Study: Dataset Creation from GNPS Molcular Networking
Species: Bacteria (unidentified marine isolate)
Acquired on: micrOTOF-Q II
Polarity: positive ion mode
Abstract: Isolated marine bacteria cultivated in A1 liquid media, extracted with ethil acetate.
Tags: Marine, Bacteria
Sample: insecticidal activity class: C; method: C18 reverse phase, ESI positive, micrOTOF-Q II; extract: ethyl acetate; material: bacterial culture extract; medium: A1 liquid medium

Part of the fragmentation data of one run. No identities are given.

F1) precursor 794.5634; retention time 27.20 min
794.5574 ... 100.0
779.5420 ... 3.6
778.5266 ... 9.2
777.5400 ... 7.2
759.5092 ... 2.7
702.4857 ... 7.8
701.4799 ... 7.0
335.2508 ... 2.7
292.2339 ... 4.7
291.2340 ... 8.8

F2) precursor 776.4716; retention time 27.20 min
776.4815 ... 77.5
763.5100 ... 38.6
760.4752 ... 47.6
759.4276 ... 71.3
656.3975 ... 28.4
655.3824 ... 72.1
551.3057 ... 30.4
373.2262 ... 26.2
121.0596 ... 25.4
105.0689 ... 100.0

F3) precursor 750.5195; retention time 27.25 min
750.5167 ... 100.0
748.5435 ... 4.6
747.5426 ... 5.1
734.5018 ... 5.2
733.5022 ... 11.2
657.4437 ... 5.7
599.4149 ... 2.6
425.2140 ... 6.3
335.2486 ... 3.2
121.0612 ... 3.4

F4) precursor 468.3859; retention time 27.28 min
452.3623 ... 19.8
451.3588 ... 100.0
407.3414 ... 10.1
363.3119 ... 3.8
301.2723 ... 13.3
291.2280 ... 8.3
283.1734 ... 57.0
257.2372 ... 3.9
133.0815 ... 14.3
111.1163 ... 3.7

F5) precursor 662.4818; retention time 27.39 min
662.4755 ... 100.0
646.4492 ... 7.7
645.4503 ... 32.9
587.4183 ... 5.8
569.3968 ... 13.2
523.4752 ... 11.4
521.4533 ... 15.2
511.3480 ... 8.6
335.2538 ... 5.7
291.2242 ... 14.0

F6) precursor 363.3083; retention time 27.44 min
363.3102 ... 100.0
361.1978 ... 29.4
348.2610 ... 32.9
326.2831 ... 32.2
318.1164 ... 50.7
303.1379 ... 28.1
133.0910 ... 45.2
117.0585 ... 56.8
105.0664 ... 29.4
95.0793 ... 29.4

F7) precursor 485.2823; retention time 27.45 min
469.4702 ... 26.5
467.4654 ... 32.4
466.4479 ... 100.0
466.2172 ... 20.9
465.3594 ... 23.3
405.2794 ... 20.6
346.7129 ... 20.9
315.1832 ... 29.6
283.1681 ... 51.4
133.0795 ... 22.5

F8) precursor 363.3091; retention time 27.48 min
361.2565 ... 100.0
346.1913 ... 23.0
302.0744 ... 20.8
283.1441 ... 23.0
276.0706 ... 22.5
133.0868 ... 46.1
107.0647 ... 20.8
103.0697 ... 21.4
97.0937 ... 27.0
95.0771 ... 23.0

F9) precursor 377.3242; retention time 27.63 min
375.2733 ... 100.0
363.3076 ... 49.6
361.2930 ... 63.2
352.0865 ... 30.1
323.3330 ... 30.1
323.2239 ... 30.1
290.2345 ... 30.1
133.0834 ... 31.6
107.0914 ... 32.3
105.0299 ... 33.8

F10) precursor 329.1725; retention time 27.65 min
329.1766 ... 100.0
327.2326 ... 2.5
325.1988 ... 1.8
315.2924 ... 2.1
310.7829 ... 0.8
310.3114 ... 8.6
259.0823 ... 5.2
107.0534 ... 4.7
105.0633 ... 3.2
98.9765 ... 2.4

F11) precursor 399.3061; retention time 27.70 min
399.3079 ... 100.0
365.3023 ... 10.3
358.1380 ... 4.5
357.1454 ... 11.7
347.3001 ... 2.8
299.1455 ... 1.9
295.2235 ... 9.9
277.2206 ... 6.0
107.0734 ... 1.9
95.0861 ... 2.3

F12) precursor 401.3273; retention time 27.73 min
399.3062 ... 78.3
366.3020 ... 15.9
365.3044 ... 71.8
296.2288 ... 21.1
295.2260 ... 100.0
278.2335 ... 7.1
277.2107 ... 87.3
121.0927 ... 12.4
113.1003 ... 8.5
105.0667 ... 17.6

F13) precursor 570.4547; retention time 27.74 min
570.4463 ... 49.8
557.3945 ... 33.5
554.4282 ... 32.9
553.4230 ... 100.0
529.3873 ... 13.1
465.3675 ... 11.9
371.2253 ... 64.3
337.2040 ... 11.5
335.2492 ... 11.8
133.0882 ... 18.7

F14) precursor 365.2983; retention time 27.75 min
346.3086 ... 49.5
299.2558 ... 46.4
296.2252 ... 45.4
291.1483 ... 49.5
278.2248 ... 86.6
277.2145 ... 100.0
264.1839 ... 47.4
248.9713 ... 51.5
131.0810 ... 39.2
109.0993 ... 40.2

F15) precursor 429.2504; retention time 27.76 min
411.3062 ... 28.2
292.2334 ... 26.5
291.2249 ... 76.2
286.1667 ... 35.3
285.1714 ... 100.0
271.1497 ... 60.2
121.0618 ... 77.2
107.0526 ... 42.5
105.0659 ... 31.1
91.0518 ... 30.9

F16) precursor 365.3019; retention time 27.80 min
363.2124 ... 64.5
349.3126 ... 60.5
349.2128 ... 60.5
318.0073 ... 68.4
317.2676 ... 67.1
295.2297 ... 100.0
278.2136 ... 60.5
251.0486 ... 63.1
111.1103 ... 63.1
93.0598 ... 72.4

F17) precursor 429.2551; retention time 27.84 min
429.2565 ... 100.0
411.3148 ... 6.2
317.1329 ... 7.5
291.2271 ... 7.9
286.1671 ... 6.4
285.1674 ... 24.0
271.1530 ... 6.8
121.0633 ... 6.1
107.0501 ... 7.0
91.0495 ... 5.6

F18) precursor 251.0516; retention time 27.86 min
251.0507 ... 100.0
224.1497 ... 9.0
153.0818 ... 44.4
152.0593 ... 23.6
149.8691 ... 14.6
113.0108 ... 20.1
98.9835 ... 25.7
95.0427 ... 45.1

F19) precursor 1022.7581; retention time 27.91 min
1022.7536 ... 100.0
710.4876 ... 5.2
697.4531 ... 3.7
591.2206 ... 3.3
398.1461 ... 4.8
363.2384 ... 3.9
357.1402 ... 7.9
197.0193 ... 3.5
117.0898 ... 5.7
115.0729 ... 4.0

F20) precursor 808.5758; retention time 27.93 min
808.5783 ... 100.0
792.5502 ... 29.3
658.4366 ... 22.7
657.4584 ... 23.7
617.3818 ... 18.1
423.3133 ... 23.4
336.2522 ... 22.4
257.1016 ... 19.1
135.0806 ... 19.4
121.0579 ... 30.9

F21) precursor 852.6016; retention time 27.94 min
852.6089 ... 72.0
837.5154 ... 46.7
836.5850 ... 77.6
836.4075 ... 47.7
543.1542 ... 100.0
542.1531 ... 72.0
423.3005 ... 55.1
310.0703 ... 69.1
292.0500 ... 85.1
130.0434 ... 45.8

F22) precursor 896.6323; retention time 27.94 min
586.0562 ... 70.9
538.4986 ... 81.8
531.3282 ... 72.7
441.2542 ... 72.7
402.3151 ... 76.4
398.2407 ... 98.2
383.2933 ... 74.6
364.1982 ... 81.8
109.1006 ... 100.0
97.0970 ... 78.2

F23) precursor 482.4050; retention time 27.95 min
466.3722 ... 11.1
465.3692 ... 53.8
431.3027 ... 9.1
355.0700 ... 17.3
300.0536 ... 11.0
299.0583 ... 24.0
284.0225 ... 9.3
283.1674 ... 100.0
282.0527 ... 9.6
281.0517 ... 10.6

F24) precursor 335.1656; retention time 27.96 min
333.2447 ... 65.0
320.3475 ... 65.0
319.2892 ... 96.7
283.2364 ... 63.3
241.8362 ... 63.3
151.0902 ... 66.7
121.1333 ... 83.3
121.0696 ... 70.0
113.0098 ... 75.0
107.0918 ... 100.0

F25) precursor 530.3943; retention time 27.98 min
514.3768 ... 16.8
513.3768 ... 40.8
485.3436 ... 21.1
359.2023 ... 46.8
331.2565 ... 15.7
311.1839 ... 66.1
305.2438 ... 15.4
293.1682 ... 20.4
291.2297 ... 100.0
121.0655 ... 16.3

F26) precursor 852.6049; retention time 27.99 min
837.6260 ... 36.5
836.5435 ... 42.9
835.5637 ... 36.5
703.4795 ... 41.8
702.4778 ... 85.3
542.1660 ... 100.0
466.2987 ... 37.6
293.0677 ... 47.0
292.0594 ... 65.3
278.2114 ... 38.2

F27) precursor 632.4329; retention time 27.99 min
632.4297 ... 100.0
630.4613 ... 5.9
617.4178 ... 4.2
615.4180 ... 4.1
380.3271 ... 5.7
357.1358 ... 5.9
335.2599 ... 4.6
292.2258 ... 3.5
291.2255 ... 7.2
107.0838 ... 3.9

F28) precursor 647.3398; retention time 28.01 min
645.4041 ... 7.4
484.3970 ... 6.7
376.1800 ... 13.2
373.1313 ... 4.8
353.1767 ... 6.4
338.0997 ... 5.3
337.1563 ... 6.5
336.1628 ... 29.6
335.1600 ... 100.0
307.1417 ... 4.9

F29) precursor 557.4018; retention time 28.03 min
557.4044 ... 56.8
539.4104 ... 40.9
538.4335 ... 64.3
529.4379 ... 30.8
291.2257 ... 100.0
290.1667 ... 53.9
273.1471 ... 29.9
272.1618 ... 57.5
119.0804 ... 30.2
105.0722 ... 33.1

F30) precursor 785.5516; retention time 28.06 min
655.3536 ... 58.6
617.5161 ... 54.5
523.4478 ... 53.5
473.0730 ... 49.5
414.1467 ... 53.5
339.2811 ... 56.5
271.1956 ... 50.5
184.0900 ... 59.6
133.0848 ... 100.0
108.0834 ... 51.5

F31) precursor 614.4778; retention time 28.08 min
614.4805 ... 47.8
601.4255 ... 100.0
597.4601 ... 23.9
525.3771 ... 99.8
415.2504 ... 85.3
399.2337 ... 47.9
335.2551 ... 16.4
317.2432 ... 14.6
313.2000 ... 17.1
291.2280 ... 93.9

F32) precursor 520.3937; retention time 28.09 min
518.2772 ... 8.5
465.3356 ... 13.5
407.3121 ... 11.5
367.2710 ... 10.5
349.2546 ... 8.5
344.0768 ... 19.3
312.1203 ... 9.5
291.2100 ... 21.6
288.0793 ... 100.0
270.0722 ... 64.0

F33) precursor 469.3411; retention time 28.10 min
467.2872 ... 100.0
450.4562 ... 52.2
329.1902 ... 84.1
315.1798 ... 52.9
293.2094 ... 42.7
291.2325 ... 57.3
281.1708 ... 46.5
277.2175 ... 50.3
121.0579 ... 89.8
105.0630 ... 78.3

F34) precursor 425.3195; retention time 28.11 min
423.3069 ... 100.0
408.3218 ... 4.5
407.3323 ... 6.9
371.2807 ... 3.6
365.1870 ... 7.5
324.3161 ... 3.2

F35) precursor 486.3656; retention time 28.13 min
469.3457 ... 59.9
441.3172 ... 27.4
329.1912 ... 47.1
316.1740 ... 27.3
315.1763 ... 91.1
311.1776 ... 37.1
306.2398 ... 26.1
305.2444 ... 100.0
291.2342 ... 24.1
121.0610 ... 21.0

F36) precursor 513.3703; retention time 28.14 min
513.3724 ... 71.9
510.5525 ... 63.7
357.1581 ... 58.5
341.2951 ... 56.2
339.2838 ... 43.3
327.2043 ... 42.7
291.2236 ... 57.3
277.2126 ... 49.1
117.0842 ... 100.0
105.0619 ... 56.7

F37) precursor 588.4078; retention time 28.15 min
588.4130 ... 100.0
586.3592 ... 4.7
573.4041 ... 4.4
571.3656 ... 8.0
551.5090 ... 6.9
485.3378 ... 10.7
359.2003 ... 6.8
335.2523 ... 5.3
299.2553 ... 6.8
291.2228 ... 7.3

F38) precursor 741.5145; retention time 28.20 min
741.5087 ... 100.0
739.4355 ... 51.2
733.5063 ... 36.0
704.5262 ... 31.4
371.2236 ... 35.1
357.1432 ... 53.4
329.3101 ... 51.6
327.7577 ... 32.3
309.1922 ... 31.7
117.0848 ... 26.7

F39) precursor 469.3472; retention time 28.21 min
466.5294 ... 73.4
443.1268 ... 62.8
429.2698 ... 57.4
357.1427 ... 60.6
344.2246 ... 69.2
311.1801 ... 57.4
291.2249 ... 100.0
107.0662 ... 69.2
103.0636 ... 78.7
99.0752 ... 61.7

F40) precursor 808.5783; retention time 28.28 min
808.5739 ... 100.0
793.5452 ... 5.6
792.5476 ... 21.5
791.5437 ... 8.6
659.4653 ... 4.8
658.4568 ... 17.1
657.4561 ... 16.3
335.2621 ... 3.9
292.2365 ... 6.6
291.2257 ... 10.7

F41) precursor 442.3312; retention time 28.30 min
425.3198 ... 27.0
349.2758 ... 16.2
291.2324 ... 65.2
286.1746 ... 14.5
285.1681 ... 42.4
271.1544 ... 100.0
261.2180 ... 32.3
107.0858 ... 13.6
105.0652 ... 13.9
91.0476 ... 17.7

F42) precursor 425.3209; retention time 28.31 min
423.3063 ... 100.0
408.3423 ... 4.4
393.2320 ... 3.7
391.3039 ... 5.9
357.1355 ... 8.9
318.1868 ... 3.2
291.2218 ... 5.2
287.1898 ... 3.2
116.0869 ... 3.5
109.0981 ... 6.3

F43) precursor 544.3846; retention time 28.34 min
544.3790 ... 100.0
527.3777 ... 8.9
441.3090 ... 17.3
426.1185 ... 10.8
401.2074 ... 20.6
335.2525 ... 12.0
315.1836 ... 10.9
292.0555 ... 9.9
291.2331 ... 27.7
121.0631 ... 8.4

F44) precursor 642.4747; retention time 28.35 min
640.4236 ... 26.9
639.3925 ... 14.6
627.4689 ... 17.9
626.4443 ... 15.8
625.4468 ... 50.0
623.4794 ... 11.3
427.3559 ... 15.4
330.2029 ... 16.0
307.2587 ... 14.1
255.2275 ... 100.0

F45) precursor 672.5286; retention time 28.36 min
659.4727 ... 47.0
656.5078 ... 32.5
655.4907 ... 26.0
525.3685 ... 25.1
399.2304 ... 30.3
359.1428 ... 21.0
358.1487 ... 60.4
357.1473 ... 100.0
335.2441 ... 20.1
330.2101 ... 37.9

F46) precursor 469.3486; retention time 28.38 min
467.5445 ... 76.9
453.3347 ... 69.2
433.3269 ... 47.9
415.4722 ... 46.1
415.3242 ... 100.0
404.1093 ... 48.7
357.1584 ... 55.6
189.0992 ... 48.7
107.0861 ... 44.4
91.0513 ... 67.5

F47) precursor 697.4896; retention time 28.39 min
695.4392 ... 90.9
688.9562 ... 74.7
398.1974 ... 47.5
371.7855 ... 47.0
357.1505 ... 87.9
329.3013 ... 97.5
309.1898 ... 48.5
295.6819 ... 46.5
285.2819 ... 99.0
117.0884 ... 100.0

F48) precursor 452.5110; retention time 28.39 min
452.5143 ... 100.0
450.5024 ... 1.9
450.3697 ... 1.5
447.3123 ... 1.6
415.3203 ... 1.6
361.2678 ... 1.6
357.1287 ... 1.7
270.3254 ... 1.6
119.0818 ... 1.7
114.0113 ... 1.4

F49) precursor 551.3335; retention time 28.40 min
551.3304 ... 100.0
549.3318 ... 15.9
548.3500 ... 1.6
519.3083 ... 2.0
431.1239 ... 2.0
373.1181 ... 1.8
358.1538 ... 1.9
332.2518 ... 1.7
281.2377 ... 1.7
116.0656 ... 1.7

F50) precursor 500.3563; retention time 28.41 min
458.0607 ... 10.0
410.3441 ... 9.9
397.3000 ... 48.3
359.1994 ... 27.4
291.2339 ... 27.9
272.1730 ... 22.3
271.1480 ... 100.0
121.0644 ... 21.1
101.0633 ... 9.5
96.0309 ... 9.9

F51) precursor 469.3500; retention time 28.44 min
467.3791 ... 39.0
451.3503 ... 42.4
435.3298 ... 32.0
433.3038 ... 26.0
395.2884 ... 26.4
291.2267 ... 55.0
133.0912 ... 40.1
119.0838 ... 35.3
107.0536 ... 34.6
105.0685 ... 100.0

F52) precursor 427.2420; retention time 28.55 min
427.2424 ... 100.0
425.2508 ... 3.0
411.3606 ... 1.7
391.3446 ... 2.4
317.1277 ... 1.9
316.1203 ... 1.9
315.1139 ... 7.6
301.1353 ... 9.3
149.0195 ... 3.7
121.0198 ... 1.5

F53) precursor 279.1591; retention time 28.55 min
177.0580 ... 20.8
150.0266 ... 50.0
149.0117 ... 57.4
148.9142 ... 7.9
141.0755 ... 13.4
131.0768 ... 9.4
121.0271 ... 100.0
105.0624 ... 18.3
98.9971 ... 21.3

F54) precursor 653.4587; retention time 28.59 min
644.9590 ... 31.9
397.2428 ... 39.1
357.1439 ... 31.5
329.3060 ... 100.0
327.7526 ... 44.9
309.1867 ... 76.8
295.6950 ... 33.0
285.2741 ... 91.7
130.0348 ... 98.9
89.0531 ... 36.6

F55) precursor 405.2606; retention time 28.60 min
403.2759 ... 52.4
399.2991 ... 11.8
265.2030 ... 11.1
149.0230 ... 100.0
139.1028 ... 11.4
121.0251 ... 52.2
109.0997 ... 35.0
105.0681 ... 10.9
101.0500 ... 13.8
94.0643 ... 11.6

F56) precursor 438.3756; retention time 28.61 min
422.3641 ... 23.0
421.3494 ... 100.0
403.3476 ... 12.9
363.3115 ... 22.9
357.1462 ... 70.9
301.2524 ... 13.3
291.2243 ... 31.2
257.2387 ... 15.1
133.0839 ... 24.8
107.0823 ... 19.8

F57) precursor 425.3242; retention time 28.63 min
423.3045 ... 100.0
301.1423 ... 6.1
292.2429 ... 7.3
291.2257 ... 23.5
150.0249 ... 10.6
149.0210 ... 64.9
122.0260 ... 5.8
121.0291 ... 23.4
117.0607 ... 6.3
109.0995 ... 12.0

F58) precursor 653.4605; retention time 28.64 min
635.3714 ... 31.8
353.2098 ... 86.8
349.7810 ... 32.8
329.3018 ... 86.8
327.7488 ... 38.4
309.1922 ... 62.4
297.2211 ... 30.8
285.2716 ... 100.0
265.1650 ... 37.9
130.0376 ... 48.9

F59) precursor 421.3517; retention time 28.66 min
419.2650 ... 29.0
389.3286 ... 25.1
366.3092 ... 24.2
295.2243 ... 26.8
283.2531 ... 22.9
149.0208 ... 82.3
127.1110 ... 45.0
116.0487 ... 22.5
111.0011 ... 24.2
109.0978 ... 100.0

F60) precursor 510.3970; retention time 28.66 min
508.5431 ... 26.3
508.3064 ... 16.2
507.2945 ... 7.2
495.3636 ... 6.3
493.3667 ... 11.3
449.2929 ... 6.8
448.2921 ... 6.4
283.1795 ... 11.6
256.2365 ... 26.2
255.2349 ... 100.0

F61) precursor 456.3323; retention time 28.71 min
454.3306 ... 85.3
414.3776 ... 42.7
352.1860 ... 53.7
335.2631 ... 60.3
315.1791 ... 42.7
313.1744 ... 86.8
291.2271 ... 100.0
121.0774 ... 41.2
93.0684 ... 56.6
91.0481 ... 88.2

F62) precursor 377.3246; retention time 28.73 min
377.3214 ... 51.8
375.2510 ... 60.0
252.0429 ... 53.6
251.0386 ... 100.0
169.2098 ... 46.4
133.0775 ... 43.6
124.0703 ... 52.7
123.1170 ... 46.4
95.0454 ... 76.4
93.0608 ... 50.9

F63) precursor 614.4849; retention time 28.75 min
598.4520 ... 35.6
597.4496 ... 100.0
525.3721 ... 10.8
415.2518 ... 54.6
397.2419 ... 12.5
355.2105 ... 18.9
315.2899 ... 11.4
291.2249 ... 13.3
133.0817 ... 14.0
105.0652 ... 11.1

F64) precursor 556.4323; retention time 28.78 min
556.4311 ... 73.5
539.4190 ... 52.4
538.4195 ... 100.0
528.4391 ... 33.0
521.3846 ... 25.4
429.3647 ... 30.2
412.3402 ... 86.5
273.1469 ... 27.6
272.1581 ... 20.8
255.1343 ... 35.0

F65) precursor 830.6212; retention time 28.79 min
830.6142 ... 100.0
814.5851 ... 13.3
706.9020 ... 6.0
393.3429 ... 6.1
162.0861 ... 6.1
131.0444 ... 6.4
115.0676 ... 6.4
99.0738 ... 10.1
97.0572 ... 5.9
95.0759 ... 5.8

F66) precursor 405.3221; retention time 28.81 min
403.4013 ... 9.1
403.2761 ... 100.0
370.3566 ... 9.2
369.3042 ... 11.0
294.2401 ... 7.1
256.2358 ... 6.3
131.0911 ... 8.7
125.0545 ... 7.0
112.0224 ... 8.6
95.0845 ... 8.1

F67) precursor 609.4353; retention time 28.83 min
607.3698 ... 30.9
600.9114 ... 31.9
441.2656 ... 41.5
353.2101 ... 29.3
329.3012 ... 90.2
311.2073 ... 36.0
309.1929 ... 79.1
285.2790 ... 100.0
133.0802 ... 56.8
130.0373 ... 27.8

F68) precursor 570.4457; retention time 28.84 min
554.4401 ... 23.6
553.4243 ... 80.6
535.3578 ... 25.6
518.3572 ... 35.2
517.3505 ... 100.0
371.2262 ... 40.2
312.2578 ... 22.1
311.2531 ... 67.1
281.1389 ... 24.6
123.0417 ... 26.1

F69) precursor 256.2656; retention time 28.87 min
256.2644 ... 100.0
160.0025 ... 1.7
138.1091 ... 10.3
88.0700 ... 7.9

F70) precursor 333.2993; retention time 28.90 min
331.2179 ... 25.2
298.1380 ... 27.4
256.2261 ... 26.7
255.2275 ... 100.0
133.0815 ... 25.2
123.1001 ... 27.4
121.0614 ... 22.2
111.0795 ... 21.5
109.0804 ... 30.4
107.0853 ... 63.7

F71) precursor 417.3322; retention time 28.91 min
365.2962 ... 81.9
347.2754 ... 17.3
303.1000 ... 23.7
302.0980 ... 80.9
296.2265 ... 16.9
295.2233 ... 100.0
277.2161 ... 92.0
273.2256 ... 17.3
107.0710 ... 16.7
105.0601 ... 17.5

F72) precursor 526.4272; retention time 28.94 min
524.5627 ... 27.7
513.3619 ... 15.4
510.3984 ... 35.9
509.4043 ... 100.0
328.2024 ... 16.5
327.2040 ... 56.3
315.2855 ... 25.7
311.1813 ... 18.3
291.2302 ... 41.7
271.2628 ... 16.2

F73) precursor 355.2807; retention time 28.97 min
355.2789 ... 100.0
310.2788 ... 1.2
295.8339 ... 1.2
286.2210 ... 1.1
286.0970 ... 1.0
279.2290 ... 1.1
202.0940 ... 1.2
127.1101 ... 1.2
111.0765 ... 1.3
94.0670 ... 1.2

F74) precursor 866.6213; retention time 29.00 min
850.5807 ... 53.9
658.4658 ... 83.3
657.4574 ... 59.0
535.3502 ... 75.6
497.3236 ... 55.1
388.2953 ... 76.9
367.7711 ... 59.0
357.1342 ... 100.0
333.2566 ... 56.4
319.2461 ... 52.6

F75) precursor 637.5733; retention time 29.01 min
637.5679 ... 91.3
634.4733 ... 13.2
623.4791 ... 12.9
617.4542 ... 4.6
510.3884 ... 7.9
393.3037 ... 5.3
382.3373 ... 4.5
381.3317 ... 29.1
380.3290 ... 100.0
98.0913 ... 10.4

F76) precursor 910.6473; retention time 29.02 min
733.5201 ... 85.7
578.8558 ... 97.9
483.1922 ... 91.8
472.3119 ... 93.9
460.1551 ... 85.7
371.3437 ... 93.9
292.2290 ... 100.0
291.2196 ... 100.0
288.0824 ... 97.9
134.1050 ... 91.8

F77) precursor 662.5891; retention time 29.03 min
662.5819 ... 100.0
382.3347 ... 2.3
381.3344 ... 13.1
380.3281 ... 52.0
335.1573 ... 3.4
98.0918 ... 3.0

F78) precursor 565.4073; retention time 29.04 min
563.3319 ... 60.5
547.3151 ... 53.4
503.3117 ... 54.8
357.1432 ... 98.9
353.2131 ... 60.1
329.3019 ... 100.0
312.3285 ... 71.5
298.3445 ... 90.8
285.2832 ... 92.9
133.0871 ... 51.2

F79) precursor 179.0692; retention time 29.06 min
133.0551 ... 100.0
121.0687 ... 50.5
118.0337 ... 47.2
101.8741 ... 22.0
95.0513 ... 28.6
90.1006 ... 11.0
89.0346 ... 45.0

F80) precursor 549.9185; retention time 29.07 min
547.3957 ... 24.7
484.3459 ... 21.9
466.3470 ... 21.7
465.3369 ... 20.2
407.2887 ... 27.7
380.3271 ... 21.5
349.2525 ... 45.3
291.2257 ... 47.0
117.0888 ... 100.0
107.0778 ... 23.2

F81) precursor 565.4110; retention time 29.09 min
503.3064 ... 36.7
357.1390 ... 43.8
353.2144 ... 66.5
329.2954 ... 96.8
309.1763 ... 42.4
299.3482 ... 32.9
298.3449 ... 47.4
296.3264 ... 37.1
285.2820 ... 61.8
133.0898 ... 100.0

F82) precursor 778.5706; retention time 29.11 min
778.5673 ... 100.0
763.5157 ... 10.2
761.5334 ... 19.9
628.4639 ... 11.6
627.4335 ... 14.3
570.4143 ... 12.5
569.4064 ... 18.1
430.2494 ... 11.0
429.2555 ... 16.1
423.2863 ... 11.3

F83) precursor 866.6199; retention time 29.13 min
866.6081 ... 94.5
851.6152 ... 70.7
850.5952 ... 59.6
465.3162 ... 66.1
451.2988 ... 47.7
423.3033 ... 72.5
343.7447 ... 80.7
292.2392 ... 58.7
291.2305 ... 100.0
122.1037 ... 59.6

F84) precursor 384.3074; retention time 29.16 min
367.2712 ... 12.1
349.2942 ... 13.9
295.2173 ... 15.4
292.2396 ... 11.9
291.2231 ... 43.8
121.0576 ... 41.0
107.0788 ... 11.2
103.0722 ... 100.0
93.0660 ... 17.7
89.0301 ... 10.6

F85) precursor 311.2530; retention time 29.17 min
311.2548 ... 100.0
309.2262 ... 1.8
295.0782 ... 5.5
277.2619 ... 4.9
265.1883 ... 5.8
161.0502 ... 7.6
146.9174 ... 1.5
101.0550 ... 8.8
100.0695 ... 5.8
95.0842 ... 9.8

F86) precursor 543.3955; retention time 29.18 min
528.3919 ... 34.0
527.3894 ... 84.2
335.2567 ... 26.0
311.1816 ... 94.3
305.2472 ... 100.0
293.1713 ... 25.2
291.2284 ... 33.6
285.2747 ... 25.7
133.0853 ... 63.8
105.0679 ... 28.6

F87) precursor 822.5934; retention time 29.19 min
822.5923 ... 100.0
806.5697 ... 14.1
615.4444 ... 9.0
614.4244 ... 13.5
613.4264 ... 12.9
389.2614 ... 9.6
357.1397 ... 15.4
291.2282 ... 12.8
109.0956 ... 10.9
105.0661 ... 9.8

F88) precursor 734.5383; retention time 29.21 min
734.5319 ... 100.0
732.8191 ... 14.9
732.5388 ... 10.7
731.5236 ... 7.5
719.5025 ... 8.3
717.5048 ... 10.0
525.3790 ... 13.7
305.2433 ... 7.7
291.2322 ... 7.4
270.0264 ... 5.8

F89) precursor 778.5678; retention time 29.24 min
778.5629 ... 100.0
763.5305 ... 4.4
762.5310 ... 4.2
761.5295 ... 7.0
628.4370 ... 5.9
627.4332 ... 6.6
570.4139 ... 7.5
569.4050 ... 12.2
349.2636 ... 3.9
305.2592 ... 3.9

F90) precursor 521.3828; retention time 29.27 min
374.1136 ... 10.7
357.1454 ... 15.1
344.0761 ... 10.8
330.1253 ... 15.4
329.2989 ... 11.2
288.0817 ... 100.0
285.2801 ... 11.2
283.1729 ... 11.6
270.0750 ... 44.3
133.0846 ... 14.2

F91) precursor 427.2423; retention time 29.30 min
427.2428 ... 100.0
425.2638 ... 5.4
393.3306 ... 2.8
317.1334 ... 3.9
315.1237 ... 6.6
302.1433 ... 7.1
301.1375 ... 53.2
121.0669 ... 2.7
110.1066 ... 2.2
105.0625 ... 2.8

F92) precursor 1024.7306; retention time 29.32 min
1024.7271 ... 100.0
1009.5330 ... 3.8
1008.7032 ... 5.1
1007.6674 ... 4.8
713.4658 ... 4.0
674.5400 ... 3.6
621.4473 ... 3.9
357.1471 ... 10.3
133.0843 ... 5.9
117.0933 ... 3.6

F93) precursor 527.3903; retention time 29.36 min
525.5467 ... 30.2
524.5692 ... 36.0
437.3301 ... 40.0
339.2690 ... 29.5
335.2474 ... 29.8
327.1984 ... 100.0
311.1918 ... 52.7
283.2573 ... 89.5
270.2787 ... 60.0
109.1055 ... 28.7

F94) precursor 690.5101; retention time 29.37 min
690.5082 ... 100.0
673.4882 ... 35.2
547.4639 ... 15.7
510.4050 ... 25.8
358.2757 ... 17.4
357.2758 ... 71.8
357.1406 ... 41.2
355.2027 ... 21.5
335.1707 ... 17.4
305.2414 ... 21.0

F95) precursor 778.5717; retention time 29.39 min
762.5337 ... 40.7
761.5314 ... 100.0
628.4556 ... 17.7
627.4537 ... 27.5
570.4042 ... 60.0
569.4089 ... 60.8
335.2555 ... 34.7
291.2260 ... 32.0
121.0623 ... 28.5
119.0703 ... 15.5

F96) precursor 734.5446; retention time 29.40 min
734.5363 ... 100.0
732.8323 ... 6.3
731.5632 ... 4.4
718.5134 ... 6.6
717.5078 ... 15.9
583.4248 ... 6.6
525.3756 ... 14.1
399.2353 ... 7.1
291.2277 ... 6.5
121.0612 ... 5.0

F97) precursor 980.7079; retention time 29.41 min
980.7018 ... 100.0
964.6577 ... 20.5
418.1850 ... 7.4
371.0920 ... 7.9
358.1408 ... 7.9
357.1560 ... 14.5
355.0632 ... 7.5
307.2659 ... 11.0
284.9950 ... 7.8
117.0870 ... 15.6

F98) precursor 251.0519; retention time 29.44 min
215.0131 ... 100.0
169.0537 ... 45.7
154.0761 ... 65.2
152.0536 ... 84.8
144.9520 ... 10.9
131.0289 ... 43.5
114.0102 ... 91.3
106.0602 ... 95.6
95.0400 ... 93.5

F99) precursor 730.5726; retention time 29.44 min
730.5631 ... 100.0
717.4832 ... 13.2
714.5363 ... 8.3
713.5339 ... 30.9
583.4194 ... 13.5
525.3801 ... 16.2
399.2356 ... 15.6
347.2648 ... 8.3
331.2670 ... 11.5
291.2332 ... 10.8

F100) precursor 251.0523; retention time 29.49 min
168.9569 ... 23.0
168.0520 ... 45.9
153.0547 ... 48.6
139.0461 ... 68.9
138.9884 ... 54.0
130.0369 ... 78.4
120.0868 ... 66.2
96.0468 ... 62.2
95.0563 ... 100.0
94.0407 ... 58.1
